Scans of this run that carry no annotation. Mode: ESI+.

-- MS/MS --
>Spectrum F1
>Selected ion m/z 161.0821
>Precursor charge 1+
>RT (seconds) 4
Peak m/z	I(rel)
54.0343	48
66.0346	40
67.0295	49
68.0501	290
69.0452	82
79.0296	99
93.0452	604
94.0407	59
95.0605	101
96.0447	180
111.0556	62
119.0607	111
120.0558	762
121.0639	319
134.0713	219
161.0823	999

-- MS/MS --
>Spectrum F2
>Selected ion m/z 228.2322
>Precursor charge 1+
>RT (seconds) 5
Peak m/z	I(rel)
51.0387	69
56.9905	55
64.0590	999
102.0905	59
170.8631	66
228.2325	436

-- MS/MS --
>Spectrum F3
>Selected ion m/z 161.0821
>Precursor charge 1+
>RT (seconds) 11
Peak m/z	I(rel)
52.0191	42
54.0346	74
67.0297	53
68.0501	319
69.0453	47
79.0297	130
92.0500	70
93.0453	642
95.0608	188
96.0449	210
103.8693	33
105.0453	57
107.0606	34
108.0562	31
111.0554	36
119.0602	245
120.0559	904
121.0640	287
134.0717	136
136.0509	54
161.0823	999

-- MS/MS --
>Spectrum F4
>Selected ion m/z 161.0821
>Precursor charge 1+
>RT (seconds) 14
Peak m/z	I(rel)
54.0345	101
62.8922	42
68.0499	253
69.0452	77
79.0295	102
92.0499	53
93.0451	698
94.0530	61
95.0608	287
96.0448	235
105.0459	45
119.0606	181
120.0559	806
121.0635	289
134.0714	196
161.0821	999

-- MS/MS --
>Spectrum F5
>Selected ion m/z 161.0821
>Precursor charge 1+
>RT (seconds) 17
Peak m/z	I(rel)
54.0345	69
57.0450	55
66.0344	59
68.0501	339
69.0451	64
79.0296	101
92.0500	69
93.0452	692
95.0607	281
96.0449	192
108.0563	44
119.0603	179
120.0557	999
121.0632	224
134.0714	199
144.0548	42
161.0820	789

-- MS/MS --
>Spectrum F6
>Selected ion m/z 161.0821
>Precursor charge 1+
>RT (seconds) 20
Peak m/z	I(rel)
54.0345	84
67.0297	85
68.0500	306
69.0453	76
79.0295	76
92.0496	74
93.0450	705
95.0607	84
96.0446	263
107.0605	75
119.0605	214
120.0557	890
121.0638	301
129.1481	38
134.0712	220
161.0821	999

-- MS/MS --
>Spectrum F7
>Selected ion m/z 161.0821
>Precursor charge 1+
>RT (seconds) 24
Peak m/z	I(rel)
52.9967	42
54.0344	97
64.9236	61
64.9264	177
64.9294	51
67.0297	48
68.0501	376
69.0454	90
79.0294	103
92.0498	92
93.0451	977
95.0608	109
96.0447	245
107.1149	51
111.0554	80
119.0604	258
120.0558	876
121.0636	274
134.0711	297
144.0550	48
161.0823	999

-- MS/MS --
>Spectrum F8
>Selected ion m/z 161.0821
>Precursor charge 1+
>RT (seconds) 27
Peak m/z	I(rel)
54.0345	127
67.0297	42
68.0501	293
69.0455	37
79.0296	133
92.0500	36
93.0451	548
94.0530	30
95.0607	170
96.0448	203
105.0454	33
107.0606	31
108.0557	49
111.0555	54
112.0509	30
119.0605	161
120.0558	681
121.0639	250
134.0714	159
136.0509	28
161.0822	999

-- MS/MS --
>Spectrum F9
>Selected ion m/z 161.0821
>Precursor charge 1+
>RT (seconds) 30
Peak m/z	I(rel)
54.0346	165
67.0295	57
68.0501	303
69.0451	51
78.0472	45
79.0297	67
92.0501	48
93.0451	765
95.0607	257
96.0448	219
108.0559	62
111.0561	64
119.0605	192
120.0557	797
121.0636	306
134.0712	276
161.0823	999

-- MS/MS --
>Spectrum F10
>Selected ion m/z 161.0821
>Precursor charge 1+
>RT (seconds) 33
Peak m/z	I(rel)
54.0345	141
66.0345	51
67.0297	42
68.0501	357
69.0451	49
79.0296	137
92.0498	100
93.0452	635
94.0402	26
94.0528	26
95.0607	209
96.0448	233
104.0290	22
107.0604	32
108.0557	44
111.0555	58
119.0604	187
120.0558	963
121.0637	329
134.0710	198
136.0508	40
161.0822	999

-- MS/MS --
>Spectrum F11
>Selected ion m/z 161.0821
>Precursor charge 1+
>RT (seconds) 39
Peak m/z	I(rel)
52.0189	33
54.0346	169
63.0192	23
66.0342	31
67.0297	38
68.0501	352
69.0455	101
79.0295	127
92.0499	98
93.0451	678
95.0608	208
96.0449	320
107.0608	34
108.0558	52
111.0555	109
119.0607	248
120.0559	812
121.0638	299
134.0712	225
136.0507	31
161.0823	999

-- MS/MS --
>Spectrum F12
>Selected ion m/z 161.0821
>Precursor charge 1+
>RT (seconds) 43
Peak m/z	I(rel)
54.0345	82
67.0296	59
68.0501	288
79.0294	101
93.0451	736
95.0608	227
96.0447	199
108.0555	58
111.0554	53
119.0607	236
119.0860	50
120.0559	830
121.0634	306
134.0711	94
141.8829	50
161.0822	999

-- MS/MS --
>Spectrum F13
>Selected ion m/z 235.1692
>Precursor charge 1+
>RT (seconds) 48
Peak m/z	I(rel)
57.0706	999
81.0703	421
93.0702	526
95.0859	320
109.1011	300
122.0965	263
159.1159	371
162.0652	295
167.1183	630
179.1070	423
235.1687	437

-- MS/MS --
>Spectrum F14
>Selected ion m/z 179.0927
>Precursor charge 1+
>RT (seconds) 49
Peak m/z	I(rel)
56.0138	522
68.0501	75
95.0607	303
96.0561	39
97.0400	259
97.0763	49
105.0703	20
110.0716	130
111.0919	39
112.0870	50
120.0558	62
121.0762	33
134.9561	40
136.0869	150
137.0821	999
137.1072	54
138.0859	39
138.1024	73
161.0821	53
161.1323	46
162.1026	65
179.0928	193

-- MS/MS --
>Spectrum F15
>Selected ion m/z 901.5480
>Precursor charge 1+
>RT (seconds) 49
Peak m/z	I(rel)
69.0702	44
471.2176	27
473.1913	44
499.2113	237
500.2110	38
501.2328	49
517.2218	223
518.2270	61
527.2057	51
529.2220	230
530.2248	43
535.2322	55
545.2167	999
546.2199	185
555.2015	73
562.2184	29
563.2265	44
573.2113	270
574.2145	53
577.2430	25
605.2371	125
606.2409	26

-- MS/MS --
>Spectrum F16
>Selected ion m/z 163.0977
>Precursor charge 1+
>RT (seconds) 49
Peak m/z	I(rel)
54.0345	999
68.0501	25
72.9376	30
80.0373	40
81.0452	809
82.0531	40
95.0607	78
97.0764	34
113.9639	142
120.0559	24
121.0641	83
121.0762	56
122.0481	26
122.0714	790
123.0802	59
131.9745	29
136.0869	332
140.0817	76
146.0713	48
163.0977	713

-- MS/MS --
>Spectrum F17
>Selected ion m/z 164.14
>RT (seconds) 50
Peak m/z	I(rel)
71.9300	20
72.9377	268
90.9482	140
99.9485	28
113.9640	999
115.9432	21
131.9744	306
133.9536	31
164.1434	164

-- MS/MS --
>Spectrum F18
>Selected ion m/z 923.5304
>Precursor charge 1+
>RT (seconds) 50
Peak m/z	I(rel)
65.8889	35
523.2109	23
525.2272	23
551.2051	999
552.2046	168
569.2150	65
585.2077	61
586.2158	51
595.1950	188
601.2388	62
627.2135	23
645.2339	93

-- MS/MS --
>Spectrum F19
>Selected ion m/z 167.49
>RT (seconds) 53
Peak m/z	I(rel)
61.0113	201
62.0191	91
62.9906	160
71.9299	109
72.9376	105
78.0139	284
79.0217	605
89.9404	66
90.9481	161
102.9480	53
114.9863	105
115.9839	99
116.9094	189
117.9596	47
123.9916	65
124.9896	61
134.9198	999
134.9560	108
143.9667	49
150.9510	176
152.9303	295
157.0109	225

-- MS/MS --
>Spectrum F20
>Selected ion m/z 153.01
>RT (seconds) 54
Peak m/z	I(rel)
61.0113	283
63.0071	261
70.9423	81
71.9299	138
72.9377	179
79.0217	575
90.9481	94
93.9564	55
101.0137	436
109.0110	702
111.9686	156
114.0031	104
118.0162	131
122.9422	226
123.0084	999
130.9665	100
132.0134	61
134.9561	76
137.9287	133
141.0161	174
148.9769	139
150.9509	146

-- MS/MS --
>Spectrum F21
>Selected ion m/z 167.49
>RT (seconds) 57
Peak m/z	I(rel)
61.0113	218
62.0191	57
62.9906	148
71.9298	103
72.9376	105
78.0139	243
79.0217	543
89.9403	68
90.9481	170
102.9481	57
114.9863	60
115.9841	61
116.9094	175
123.9914	48
134.9198	999
134.9560	93
139.0003	55
141.0158	62
143.9672	68
150.9509	156
152.9303	310
157.0109	365

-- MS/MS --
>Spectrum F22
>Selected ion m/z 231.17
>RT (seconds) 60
Peak m/z	I(rel)
55.0550	48
83.0495	23
85.9801	150
96.0812	26
101.0601	42
114.0915	999
115.0948	34
131.1179	193
213.1595	106
214.1440	56

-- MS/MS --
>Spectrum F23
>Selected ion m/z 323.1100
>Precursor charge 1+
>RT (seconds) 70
Peak m/z	I(rel)
228.9282	148
245.9299	51
246.9390	134
263.9407	148
323.1100	999

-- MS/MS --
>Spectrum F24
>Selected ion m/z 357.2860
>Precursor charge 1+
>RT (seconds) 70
Peak m/z	I(rel)
60.0563	60
69.0705	39
96.0812	150
113.1073	39
114.0915	999
128.1185	199
131.1179	350
184.0376	204
197.0109	41
202.0488	109
209.1646	244
213.0049	118
220.9943	80
226.1910	58
227.1752	996
236.9895	266
244.2018	561
255.0015	111
322.2484	127
339.2744	141
340.2596	293
357.2856	446

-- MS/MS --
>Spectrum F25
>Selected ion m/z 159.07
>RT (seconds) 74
Peak m/z	I(rel)
55.9351	847
57.0343	39
70.9584	43
72.9377	135
73.9455	70
78.9975	35
88.9689	134
89.9402	55
90.9481	205
97.0080	77
105.9351	41
106.9923	190
107.9507	155
113.9638	95
114.9717	115
117.9348	54
125.0026	231
125.9610	106
128.9508	999
135.9453	513
146.9612	339
153.9558	180

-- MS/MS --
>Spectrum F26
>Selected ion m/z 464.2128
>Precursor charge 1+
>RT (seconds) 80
Peak m/z	I(rel)
57.0342	33
69.0338	24
71.0497	774
75.0446	35
83.0496	38
85.0289	999
86.0324	22
97.0288	32
111.0440	29
121.0648	89
129.0546	308
147.0655	59
163.0746	31
187.0746	28

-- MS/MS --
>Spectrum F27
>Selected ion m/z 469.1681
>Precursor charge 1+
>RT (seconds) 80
Peak m/z	I(rel)
64.0871	361
66.0758	29
136.0060	29
323.1091	222
469.1687	999

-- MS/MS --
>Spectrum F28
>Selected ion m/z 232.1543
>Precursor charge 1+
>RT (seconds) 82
Peak m/z	I(rel)
55.0549	68
69.0706	40
83.0496	29
96.0810	62
101.0601	55
114.0915	999
115.0756	38
115.0950	31
132.1019	207
214.1437	296

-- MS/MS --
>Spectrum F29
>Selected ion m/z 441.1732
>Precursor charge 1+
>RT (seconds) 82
Peak m/z	I(rel)
92.9688	12
279.1214	22
337.1274	26
366.1284	144
441.1731	999

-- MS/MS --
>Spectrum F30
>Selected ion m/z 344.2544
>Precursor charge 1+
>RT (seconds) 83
Peak m/z	I(rel)
89.0601	89
96.0811	52
114.0915	999
115.0951	29
131.1179	185
133.0864	35
214.1442	36
227.1752	318
228.1594	132
244.2018	127
326.2433	153
327.2256	107

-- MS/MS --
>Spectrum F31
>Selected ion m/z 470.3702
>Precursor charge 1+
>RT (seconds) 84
Peak m/z	I(rel)
64.9408	74
96.0811	222
113.1076	75
114.0915	999
131.1178	208
209.1649	434
226.1916	210
227.1752	861
228.1589	107
228.1794	70
244.2019	498
322.2487	334
323.2505	53
339.2749	147
340.2595	454
357.2861	551
358.2894	68
435.3335	58
452.3583	232
453.3443	290
454.3476	56
470.3700	585

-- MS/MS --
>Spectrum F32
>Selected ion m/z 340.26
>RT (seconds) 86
Peak m/z	I(rel)
61.0571	21
69.0703	146
96.0811	714
97.0648	30
113.1077	292
114.0915	999
134.9565	26
150.9507	34
209.1648	906
210.1677	31
224.8947	33
226.1917	160
226.8932	41
227.1752	505
227.1957	38
228.1591	87
258.9846	22
322.2477	277
323.2519	30
340.2565	490

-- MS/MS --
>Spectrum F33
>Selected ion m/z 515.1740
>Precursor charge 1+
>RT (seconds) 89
Peak m/z	I(rel)
169.8143	64
369.1161	85
377.7843	73
515.1744	999

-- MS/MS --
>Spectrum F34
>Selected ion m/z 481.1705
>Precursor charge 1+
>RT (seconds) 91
Peak m/z	I(rel)
137.0588	27
149.0594	194
151.0390	529
177.0545	999
178.0581	93
181.0642	26
201.1208	24
209.0601	26
241.0859	56
244.1198	26
273.1121	50
301.1057	29
347.8019	27
352.4269	26
423.0572	29

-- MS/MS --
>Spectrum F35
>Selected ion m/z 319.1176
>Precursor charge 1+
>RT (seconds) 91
Peak m/z	I(rel)
121.0652	26
137.0598	96
149.0596	527
151.0389	901
153.0554	21
177.0545	999
178.0583	22
181.0646	39
209.0598	35
213.0910	97
237.9661	20
241.0851	126
273.1121	87

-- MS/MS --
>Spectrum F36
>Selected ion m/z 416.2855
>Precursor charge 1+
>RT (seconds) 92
Peak m/z	I(rel)
89.0601	999
133.0859	403
171.1555	39
188.2395	41
217.9549	39
264.0619	39
303.0537	45

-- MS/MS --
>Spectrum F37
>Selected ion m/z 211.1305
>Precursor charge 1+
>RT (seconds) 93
Peak m/z	I(rel)
54.9290	38
55.9352	42
61.0113	54
65.9298	131
65.9330	45
69.0703	76
69.0816	46
71.0496	46
95.0495	59
98.0603	106
99.0444	106
108.0261	41
109.0647	55
194.1169	46
211.1302	999

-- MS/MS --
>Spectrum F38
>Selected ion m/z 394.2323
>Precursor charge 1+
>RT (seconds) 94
Peak m/z	I(rel)
266.1839	253
394.2318	999

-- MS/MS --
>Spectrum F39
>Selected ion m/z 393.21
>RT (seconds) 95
Peak m/z	I(rel)
57.0705	13
81.8921	9
81.9321	9
149.0231	109
150.0268	55
155.8351	9
167.0699	11
201.1562	9
266.1836	73
393.2093	999

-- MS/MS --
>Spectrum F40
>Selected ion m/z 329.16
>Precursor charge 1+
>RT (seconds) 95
Peak m/z	I(rel)
205.0647	46
233.0595	98
234.0633	32
237.0908	358
238.0941	80
253.0854	23
265.0857	999
266.0896	319
267.0940	26
282.0885	81
283.0920	25
297.1118	279
298.1151	85

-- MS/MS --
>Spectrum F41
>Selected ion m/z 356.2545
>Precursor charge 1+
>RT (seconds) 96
Peak m/z	I(rel)
64.9374	26
85.0652	93
96.0813	61
113.0598	67
113.1073	28
114.0915	999
131.1178	112
190.1224	40
208.1331	181
227.1751	122
244.2012	48

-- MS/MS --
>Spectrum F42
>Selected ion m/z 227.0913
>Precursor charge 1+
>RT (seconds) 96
Peak m/z	I(rel)
73.0289	448
114.0919	31
123.0441	86
140.0467	434
155.0701	357
167.0034	91
181.0494	999
181.0850	29
182.0533	55
209.0804	146

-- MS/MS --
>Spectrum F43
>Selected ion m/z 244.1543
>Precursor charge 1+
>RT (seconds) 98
Peak m/z	I(rel)
85.0653	750
86.0686	21
113.0600	455
114.0915	999
132.1019	174
166.9954	25

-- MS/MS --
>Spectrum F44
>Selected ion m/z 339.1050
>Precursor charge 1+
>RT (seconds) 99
Peak m/z	I(rel)
114.0918	70
135.9472	55
161.0212	98
165.9062	53
177.0531	73
185.0431	199
199.1459	51
208.1335	79
209.1652	95
324.0802	55
339.1047	999

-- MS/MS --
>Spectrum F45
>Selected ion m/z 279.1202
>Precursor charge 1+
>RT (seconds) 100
Peak m/z	I(rel)
61.0113	124
64.0809	612
149.0231	999
204.0763	49
279.1206	225

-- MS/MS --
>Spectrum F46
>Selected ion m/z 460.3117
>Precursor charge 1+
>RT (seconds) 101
Peak m/z	I(rel)
87.0442	43
89.0602	999
110.0054	26
124.0898	26
133.0859	282
185.9686	25
205.0475	181
434.6828	28

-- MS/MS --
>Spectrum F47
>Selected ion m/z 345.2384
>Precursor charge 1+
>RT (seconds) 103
Peak m/z	I(rel)
96.0813	72
114.0916	999
132.1018	154
137.0598	50
227.1751	79
228.1593	611
245.1856	124
327.2271	201

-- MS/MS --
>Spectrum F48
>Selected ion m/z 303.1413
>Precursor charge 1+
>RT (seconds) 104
Peak m/z	I(rel)
62.0191	154
67.8986	70
77.9269	57
132.9737	63
135.1054	78
208.8822	80
303.1410	999

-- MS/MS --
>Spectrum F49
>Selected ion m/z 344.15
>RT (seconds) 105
Peak m/z	I(rel)
60.0449	34
114.0914	112
132.1017	20
228.1596	40
233.0590	104
237.0903	300
253.0858	109
265.0854	999
266.0896	145
268.0721	35
269.0805	143
282.0887	75
283.0965	128
284.1047	334
297.1124	303
298.1146	27
315.9280	20

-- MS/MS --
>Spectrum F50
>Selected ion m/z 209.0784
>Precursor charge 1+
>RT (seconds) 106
Peak m/z	I(rel)
79.0215	60
90.9481	42
105.0705	32
109.1014	36
134.9196	102
137.9436	33
149.0962	30
152.9303	38
167.9536	138
184.9683	28
185.9276	421
185.9647	218
186.9278	138
190.9326	29
203.9381	999
209.0783	346

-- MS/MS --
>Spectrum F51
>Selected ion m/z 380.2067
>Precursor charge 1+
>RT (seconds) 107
Peak m/z	I(rel)
158.9355	10
288.1585	139
306.1684	110
362.1981	15
380.2065	999

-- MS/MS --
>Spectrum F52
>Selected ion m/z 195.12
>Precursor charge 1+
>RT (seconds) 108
Peak m/z	I(rel)
55.9351	30
61.0113	55
72.9377	30
79.0217	33
90.9480	83
93.0702	23
105.9173	41
118.9250	113
121.0649	999
122.0682	145
133.9484	23
135.9277	20
136.9353	69
138.0914	67
151.9588	40
166.9951	20

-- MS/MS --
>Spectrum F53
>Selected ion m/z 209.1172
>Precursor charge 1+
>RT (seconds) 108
Peak m/z	I(rel)
69.0705	116
71.0497	220
79.0547	167
93.0701	204
105.0701	140
107.0493	100
107.0858	286
119.0858	128
121.0648	239
121.1013	293
125.0596	90
131.0855	661
145.1011	447
149.0961	999
163.1117	329
165.0912	134
167.1063	113
173.0963	85
185.9275	215
191.1066	474
203.9382	440
209.1173	378

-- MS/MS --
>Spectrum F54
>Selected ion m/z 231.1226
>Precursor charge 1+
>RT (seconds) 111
Peak m/z	I(rel)
55.0186	30
55.0549	156
57.0342	131
69.0704	145
83.0860	999
84.0893	33
87.0812	28
93.0702	47
95.0858	35
97.0653	21
111.0806	405
121.0650	43
129.0912	51
139.0752	60
157.0858	155
175.0965	151
231.1223	60

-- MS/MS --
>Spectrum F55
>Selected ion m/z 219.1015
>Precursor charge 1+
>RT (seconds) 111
Peak m/z	I(rel)
129.0699	129
131.0855	262
137.0595	28
141.0696	156
157.0647	201
158.0726	56
159.0804	305
161.0962	38
163.0753	27
169.0645	151
170.0726	59
174.0674	471
175.0750	117
186.0674	132
188.0833	31
189.0909	999
190.0943	74
191.1063	53
192.9622	48
201.0909	398
202.0945	28
219.1014	397

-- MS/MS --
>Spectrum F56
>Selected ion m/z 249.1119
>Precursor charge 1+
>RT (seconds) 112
Peak m/z	I(rel)
129.0700	221
131.0856	364
143.0857	81
144.0567	71
145.0647	80
157.0647	171
159.0804	800
161.0960	216
170.0723	76
171.0802	184
173.0595	66
175.0754	62
187.0753	533
189.0910	285
199.0752	86
203.0700	65
204.0780	346
205.0850	61
216.0783	135
221.1170	87
231.1016	233
249.1120	999

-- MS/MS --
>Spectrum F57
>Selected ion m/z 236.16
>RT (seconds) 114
Peak m/z	I(rel)
55.9351	70
114.0919	28
123.0443	31
131.0491	84
137.0596	37
145.0646	63
149.0597	999
150.0630	54
159.0804	29
163.0753	389
164.0790	21
169.9328	35
177.0911	49
183.9119	73
201.1278	25
201.9226	37
203.9386	25
213.9229	122
219.1379	468
220.1409	40

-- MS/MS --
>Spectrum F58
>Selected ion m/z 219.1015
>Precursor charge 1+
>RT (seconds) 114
Peak m/z	I(rel)
129.0699	184
131.0855	297
132.0889	57
141.0697	205
142.0730	40
157.0647	220
158.0718	90
159.0804	299
160.0837	60
161.0959	39
169.0645	156
170.0714	77
174.0674	525
175.0733	182
186.0674	128
187.0715	42
189.0909	999
190.0942	262
191.1075	53
201.0908	401
202.0943	109
219.1015	378

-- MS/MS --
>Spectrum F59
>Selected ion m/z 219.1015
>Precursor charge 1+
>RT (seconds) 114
Peak m/z	I(rel)
129.0699	137
131.0495	26
131.0855	273
141.0697	168
157.0647	180
158.0726	71
159.0804	278
160.0520	28
161.0959	34
163.0747	21
169.0645	135
170.0724	58
174.0675	466
175.0750	114
186.0675	123
188.0830	31
189.0909	999
190.0943	70
191.1065	58
201.0909	408
202.0943	38
219.1015	396

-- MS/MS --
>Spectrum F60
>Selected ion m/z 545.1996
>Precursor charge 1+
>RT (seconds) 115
Peak m/z	I(rel)
52.9128	7
68.9947	7
158.8534	7
239.8405	8
530.1735	19
545.1992	999

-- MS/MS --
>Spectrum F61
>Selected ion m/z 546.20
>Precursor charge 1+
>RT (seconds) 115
Peak m/z	I(rel)
137.0596	253
138.0862	24
189.0909	130
201.0906	29
219.1015	110
339.0336	25
409.3743	25
530.1723	31
546.2025	999

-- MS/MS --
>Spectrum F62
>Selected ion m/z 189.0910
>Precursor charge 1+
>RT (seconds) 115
Peak m/z	I(rel)
84.0449	33
128.0620	22
129.0699	228
130.0733	12
131.0856	46
143.0855	12
144.9473	20
157.0648	192
158.0728	54
161.0596	16
161.0962	36
174.0675	428
175.0703	29
189.0909	999

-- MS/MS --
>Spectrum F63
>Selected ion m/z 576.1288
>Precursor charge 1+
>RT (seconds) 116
Peak m/z	I(rel)
137.0598	341
175.0753	152
187.0755	141
189.0909	552
201.0909	188
219.1013	999
338.0235	138
351.0311	304
366.0561	185
367.0645	173
368.0329	140
368.0743	178
369.0407	358
382.0479	150
383.0192	137
383.0620	230
384.0692	184
398.0435	127
400.0609	176
401.0674	379
431.0776	182
433.0951	230

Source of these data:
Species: Euphorbiaceae
Acquired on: Q-Exactive Plus
Preparation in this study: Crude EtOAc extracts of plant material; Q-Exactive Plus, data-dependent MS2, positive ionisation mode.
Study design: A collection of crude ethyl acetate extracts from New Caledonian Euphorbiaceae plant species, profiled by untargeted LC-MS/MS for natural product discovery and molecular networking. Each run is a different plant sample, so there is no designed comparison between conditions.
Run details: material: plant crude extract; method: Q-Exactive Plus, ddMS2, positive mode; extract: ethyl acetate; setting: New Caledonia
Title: New Caledonian Euphorbiaceae part1
Tags: euphorbiaceae, new-caledonia
